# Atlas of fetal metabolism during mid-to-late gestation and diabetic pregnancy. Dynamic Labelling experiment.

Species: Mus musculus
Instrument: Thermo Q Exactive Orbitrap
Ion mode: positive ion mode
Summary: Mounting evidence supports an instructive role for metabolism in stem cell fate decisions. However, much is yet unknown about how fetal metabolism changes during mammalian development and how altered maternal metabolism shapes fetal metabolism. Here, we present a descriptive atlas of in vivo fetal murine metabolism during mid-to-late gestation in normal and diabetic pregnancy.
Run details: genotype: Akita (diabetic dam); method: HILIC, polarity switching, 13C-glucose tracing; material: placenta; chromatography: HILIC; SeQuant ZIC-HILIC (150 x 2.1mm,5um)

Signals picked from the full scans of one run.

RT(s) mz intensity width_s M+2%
559 126.0911 2.1e4 59 -
559 595.9335 2.0e4 21 -
559 312.1743 1.9e4 17 -
559 596.3097 1.9e4 21 -
559 551.9647 1.9e4 17 -
559 681.4961 1.5e4 24 -
559 794.2428 1.4e4 21 -
559 953.0919 1.3e4 24 -
559 953.2916 1.3e4 17 -
559 301.1689 1.3e4 14 -
559 143.1175 1.2e4 31 -
559 526.2714 1.2e4 14 -
559 273.1433 1.2e4 14 -
559 680.7794 1.1e4 21 -
559 314.1807 9.9e3 17 -
559 189.1229 7.3e3 32 -
559 681.6391 7.2e3 24 -
559 202.0679 5.9e3 52 -
559 953.6912 5.1e3 21 -
563 681.2096 3.4e4 24 -
563 186.9114 3.3e4 62 -
563 331.1460 2.4e4 17 -
563 340.1806 2.4e4 14 -
563 220.9244 2.0e4 72 -
563 794.4106 1.9e4 21 -
563 262.1381 1.2e4 14 -
563 342.1870 1.1e4 14 -
563 592.8062 9.6e3 32 -
563 952.8911 8.0e3 28 -
563 596.5608 6.9e3 21 -
563 594.5586 6.5e3 28 -
563 266.8959 5.5e3 46 -
563 264.8883 5.1e3 46 -
563 204.9219 4.8e3 42 -
563 124.1119 4.3e3 46 -
563 193.1582 3.3e3 32 -
567 592.9316 2.3e4 14 -
567 209.0681 2.3e4 59 -
567 234.9169 2.0e4 49 -
567 290.1447 1.9e4 18 -
567 226.9035 1.7e4 53 -
567 593.0563 1.2e4 18 -
567 242.9064 1.2e4 59 -
567 677.4915 1.2e4 21 -
567 274.9093 9.6e3 35 -
567 809.1651 9.1e3 21 -
567 121.9660 5.9e3 208 -
567 340.8820 5.2e3 56 -
567 246.9209 4.6e3 46 -
567 266.9136 4.1e3 21 -
567 125.0595 4.0e3 53 -
570 710.0748 5.9e4 18 -
570 667.2260 3.5e4 25 -
570 621.3166 2.9e4 21 -
570 828.0862 2.8e4 18 -
570 325.1115 2.6e4 25 -
570 192.0496 2.6e4 14 -
570 828.4204 2.0e4 34 -
570 993.7040 1.7e4 18 -
570 649.2160 1.6e4 25 -
570 487.1640 1.5e4 25 -
570 711.1891 8.6e3 21 -
570 679.0635 7.8e3 14 -
570 342.1381 6.3e3 18 -
570 163.0595 5.3e3 21 -
570 677.3482 5.3e3 18 -
570 646.7670 4.3e3 18 -
570 140.9586 3.2e3 21 -
573 709.9318 5.0e4 21 -
573 709.7882 4.3e4 21 -
573 710.2185 4.1e4 21 -
573 276.1544 3.2e4 31 -
573 621.4415 3.2e4 18 -
573 744.0796 2.9e4 21 -
573 710.3612 2.6e4 21 -
573 304.1602 2.6e4 14 -
573 621.1908 2.5e4 21 -
573 827.9187 2.4e4 21 -
573 993.5038 2.1e4 18 -
573 621.5668 1.9e4 21 -
573 709.6452 1.5e4 18 -
573 710.5046 1.5e4 18 -
573 993.3031 1.4e4 21 -
573 993.9042 1.4e4 27 -
573 565.9218 1.3e4 31 -
573 621.0659 1.2e4 14 -
573 565.7960 8.4e3 31 -
573 994.1041 7.7e3 21 -
573 705.1814 6.7e3 21 -
573 679.3499 6.4e3 21 -
573 827.7523 5.5e3 24 -
573 250.8909 4.7e3 39 -
577 156.9480 2.2e4 14 -
577 112.1087 1.3e4 55 -
577 196.9405 7.8e3 14 -
577 244.9317 5.6e3 25 -
577 646.6241 5.4e3 24 -
580 230.9634 2.8e4 17 -
580 404.0238 1.7e4 18 -
580 252.9449 1.5e4 14 -
584 140.9943 4.7e4 20 -
584 260.1960 4.3e4 20 -
584 221.1486 3.7e4 17 -
584 208.9818 3.6e4 20 -
584 190.0098 2.4e4 20 -
584 327.0782 2.0e4 14 -
584 148.0600 1.4e4 41 -
584 211.9919 9.9e3 20 -
584 161.1281 9.0e3 31 -
587 667.0801 1.2e4 13 -
587 158.0807 1.1e4 166 -
587 226.1794 7.5e3 356 -
587 157.0855 4.8e3 76 -
587 870.3044 4.0e3 31 -
591 651.1126 7.2e4 13 -
591 484.1149 6.7e4 13 -
591 679.1024 6.4e4 13 -
591 755.0875 6.2e4 13 14
591 444.0299 5.9e4 17 -
591 130.0496 5.3e4 20 -
591 733.1059 4.6e4 13 -
591 711.1238 4.6e4 13 -
591 70.5704 4.5e4 13 -
591 159.1123 4.3e4 24 -
591 213.0937 4.2e4 20 -
591 194.1170 3.5e4 126 -
591 338.3402 3.3e4 265 -
591 275.5663 3.2e4 13 -
591 142.0859 3.0e4 24 -
591 590.0877 2.8e4 17 -
591 777.0690 2.7e4 13 -
591 484.2749 2.6e4 17 -
591 892.2869 2.5e4 17 -
591 190.1069 2.5e4 173 -
591 348.0691 2.3e4 20 -
591 279.0922 2.1e4 693 -
591 298.5690 2.1e4 13 -
591 262.0497 1.9e4 17 -
591 701.0842 1.8e4 17 -
591 669.0757 1.8e4 13 -
591 315.0784 1.6e4 13 -
591 154.0858 1.6e4 20 -
591 122.0810 1.5e4 882 -
591 723.0654 1.1e4 17 -
591 222.1118 9.1e3 813 -
591 147.0799 8.9e3 38 -
591 790.5706 8.1e3 20 -
591 220.1322 7.9e3 198 -
591 420.3172 6.4e3 249 -
591 230.0949 6.2e3 17 -
591 156.1015 6.0e3 323 -
591 158.9121 5.7e3 17 -
591 113.1184 5.3e3 96 -
591 153.1018 5.2e3 48 -
591 238.1792 5.1e3 31 -
591 180.1014 5.1e3 52 -
591 369.0217 4.9e3 76 -
591 226.1066 4.5e3 198 -
591 206.0888 4.4e3 99 -
591 137.0245 4.3e3 90 -
591 157.1219 3.9e3 38 -
591 141.1018 3.7e3 27 -
594 212.1053 4.6e4 41 -
594 400.1440 4.1e4 17 -
594 190.0493 4.0e4 956 -
594 851.2604 3.5e4 24 -
594 556.1357 3.4e4 17 -
594 846.3054 3.4e4 24 -
594 829.2788 2.5e4 24 -
594 278.5715 2.1e4 10 -
594 134.0445 1.8e4 17 -
594 228.1949 1.5e4 698 -
594 562.1954 1.5e4 14 -
594 799.0524 1.4e4 17 -
594 190.1819 1.3e4 137 -
594 423.1816 9.8e3 13 -
594 160.0964 9.7e3 225 -
594 228.1225 7.4e3 27 -
594 234.1842 6.3e3 309 -
594 240.1699 6.2e3 34 -
594 162.1224 5.7e3 17 -
594 209.0592 5.5e3 48 -
594 134.0904 4.8e3 45 -
594 310.3092 4.7e3 76 -
594 124.0755 4.7e3 273 -
594 169.1331 4.7e3 369 -
594 283.1738 4.4e3 869 -
594 152.0701 4.2e3 45 -
594 101.0711 4.1e3 121 -
594 186.0867 4.0e3 27 -
594 370.2321 4.0e3 24 -
597 262.8870 3.1e4 17 -
597 204.9124 2.8e4 24 -
597 284.8689 2.5e4 17 -
597 263.0863 2.4e4 14 -
597 180.8939 1.8e4 24 -
597 245.0758 1.7e4 11 -
597 183.9646 1.1e4 17 -
597 306.8506 1.1e4 17 -
597 270.8837 1.0e4 20 -
597 354.0250 1.0e4 17 -
597 284.8781 8.9e3 24 -
597 285.0682 7.2e3 14 -
597 220.8862 6.1e3 20 -
601 355.0176 2.2e4 14 -
601 130.1224 7.1e3 52 -
604 124.9373 6.9e3 130 -
608 164.9295 6.9e4 168 -
608 186.9114 3.5e4 42 -
608 227.1146 1.0e4 21 -
608 266.8958 8.2e3 35 -
608 207.9714 6.7e3 52 -
608 264.8882 6.3e3 35 -
608 246.9208 5.3e3 168 -
608 284.8875 4.4e3 69 -
608 262.9057 4.3e3 31 -
608 242.8774 3.9e3 161 -
608 202.9329 3.7e3 24 -
608 306.8695 3.2e3 14 -
608 137.0647 3.1e3 113 -
608 317.9956 2.9e3 31 -
611 226.9035 2.0e4 42 -
615 242.9063 1.1e4 171 -
615 338.0291 1.1e4 18 -
615 775.2079 9.2e3 14 -
615 346.8795 4.0e3 168 -
615 362.0214 3.5e3 24 -
615 380.8727 3.3e3 24 -
618 627.1980 1.6e4 14 -
618 634.0836 1.1e4 14 -
618 195.1374 3.8e3 204 -
618 140.0701 3.6e3 107 -
618 137.0705 2.6e3 24 -
622 628.0637 6.1e4 18 -
622 609.0919 3.8e4 18 -
622 466.0116 3.8e4 14 -
622 650.0456 3.8e4 18 -
622 612.1019 3.0e4 18 -
622 102.1279 2.5e4 31 -
622 375.2221 2.1e4 14 -
622 672.0271 1.8e4 18 -
622 152.0561 1.7e4 18 -
622 631.0737 1.4e4 14 -
622 445.1630 1.4e4 18 -
622 487.9935 1.2e4 17 -
622 234.0640 5.2e3 42 -
622 204.9219 4.9e3 31 -
622 212.1139 3.6e3 62 -
622 156.0417 3.3e3 76 -
622 73.0652 3.1e3 86 -
622 124.0867 2.6e3 35 -
622 113.0960 2.5e3 103 -
622 149.0956 2.2e3 24 -
625 188.1150 3.6e4 17 -
625 484.9736 2.0e4 14 -
625 202.0678 8.1e3 73 -
625 203.1830 4.6e3 167 -
625 790.8762 4.4e3 24 -
625 283.2813 3.7e3 120 -
625 332.1839 3.5e3 164 -
625 81.0451 3.4e3 62 -
625 292.8751 3.2e3 48 -
625 280.2623 3.2e3 161 -
625 213.1839 2.8e3 31 -
625 141.1018 2.4e3 17 -
625 121.0282 2.4e3 35 -
625 194.1364 2.4e3 31 -
629 354.0341 5.8e3 124 -
629 191.1134 4.1e3 24 -
629 185.1531 3.2e3 83 -
629 120.0806 2.8e3 48 -
629 103.0867 2.6e3 66 -
629 206.0662 2.4e3 79 -
629 262.1427 2.3e3 24 -
632 335.1563 4.9e3 135 -
632 856.5322 3.3e3 35 -
632 99.0442 3.1e3 76 -
632 97.0398 2.4e3 35 -
636 96.0446 2.1e3 76 -
639 205.1291 6.1e4 14 -
639 258.1091 4.0e4 14 -
639 258.9791 3.9e4 17 -
639 204.1224 2.8e4 34 -
639 218.0255 2.6e4 14 -
639 280.9609 1.9e4 14 -
639 126.0217 1.4e4 14 -
639 154.9687 1.3e4 14 -
639 161.1361 1.3e4 41 -
639 112.1083 1.3e4 52 -
639 259.9825 1.2e4 14 -
639 252.9710 1.2e4 14 -
639 260.9858 1.1e4 14 -
639 219.0291 8.1e3 14 -
639 320.9532 7.1e3 14 -
639 356.9550 6.8e3 14 -
639 274.9529 6.5e3 14 -
639 194.0976 5.9e3 138 -
639 230.0950 5.7e3 24 -
639 308.0897 5.1e3 31 -
639 137.0454 4.5e3 38 -
639 234.0886 3.6e3 136 -
639 198.1231 3.5e3 69 -
639 206.1290 3.4e3 62 -
639 129.0907 3.2e3 168 -
639 129.1020 3.1e3 28 -
639 131.0529 3.0e3 17 -
639 121.0646 2.7e3 20 -
639 186.0867 2.6e3 31 -
643 111.0918 3.8e3 52 -
649 362.9836 3.5e4 17 -
649 326.0014 3.2e4 17 -
649 341.0019 2.7e4 17 -
649 329.0116 2.6e4 17 -
649 384.9655 2.3e4 17 -
649 406.9473 1.5e4 17 -
649 369.0037 8.5e3 17 -
649 365.9937 8.2e3 14 -
649 306.0918 7.0e3 14 -
649 390.9850 5.1e3 14 -
649 387.9755 4.8e3 14 -
649 409.9572 4.2e3 14 -
649 127.0388 3.8e3 27 -
649 97.0762 3.6e3 38 -
653 186.1595 1.2e4 27 -
653 617.1036 1.0e4 24 -
653 266.9655 8.8e3 28 -
653 119.0853 4.8e3 58 -
653 288.9473 3.9e3 31 -
653 639.0844 3.1e3 17 -
653 215.1019 2.5e3 45 -
663 204.1468 1.3e4 17 -
663 115.1229 4.3e3 130 -
663 212.1636 2.7e3 79 -
663 262.1426 2.6e3 24 -
663 225.1839 2.3e3 17 -
667 158.1284 6.4e3 21 -
667 317.9410 1.8e3 21 -
670 464.0792 1.8e4 14 -
670 96.0639 2.5e3 48 -
670 140.1178 2.4e3 24 -
670 262.9058 2.4e3 68 -
670 212.0603 2.3e3 28 -
674 112.1081 1.2e4 153 -
674 184.9192 4.8e3 171 -
674 444.2684 3.6e3 17 -
674 323.1328 2.9e3 14 -
674 302.9157 2.2e3 28 -
677 459.6151 2.6e4 14 -
677 301.1510 1.9e4 21 -
677 122.0266 4.6e3 24 -
677 163.1072 4.3e3 20 -
677 140.0369 4.2e3 21 -
677 218.1491 3.4e3 17 -
677 227.1998 2.5e3 105 -
681 279.6850 1.4e4 24 -
681 177.0604 1.1e4 24 -
681 213.1199 9.4e3 21 -
681 217.0528 4.9e3 17 -
681 115.0501 2.7e3 58 -
681 249.1840 2.1e3 28 -
684 499.0776 3.4e4 14 -
684 523.9955 2.1e4 17 -
684 155.0785 1.7e4 27 -
684 521.0596 1.1e4 14 -
684 405.0075 8.3e3 14 -
684 184.8883 7.7e3 48 -
684 70.0656 7.4e3 27 -
684 224.8804 4.4e3 81 -
684 537.6590 4.1e3 24 -
684 101.0792 2.7e3 13 -
687 133.1008 3.8e3 230 -
687 136.1117 2.5e3 38 -
691 113.1090 6.2e3 155 -
691 239.1126 6.1e3 17 -
691 317.9955 3.8e3 109 -
691 446.8418 3.2e3 75 -
691 120.0555 2.5e3 58 -
694 341.0017 1.9e4 17 -
694 145.1330 8.4e3 24 -
694 344.8906 6.9e3 129 -
694 202.9329 5.7e3 126 -
694 87.0556 3.9e3 181 -
694 714.6392 3.7e3 34 -
694 97.0398 2.6e3 88 -
694 88.0218 2.5e3 41 -
698 168.9455 2.8e4 129 -
698 340.8806 1.5e4 112 -
698 404.8569 5.8e3 119 -
698 366.8722 5.6e3 122 -
698 240.1697 4.1e3 122 -
698 356.8542 3.9e3 112 -
698 357.9877 3.6e3 116 -
698 444.8472 3.2e3 61 -
698 213.1839 2.6e3 47 -
701 144.9270 6.9e4 174 -
701 234.9168 5.3e4 122 -
701 350.2269 4.1e4 20 24
701 274.9091 3.1e4 115 -
701 356.2469 2.0e4 20 -
701 244.9317 1.2e4 178 -
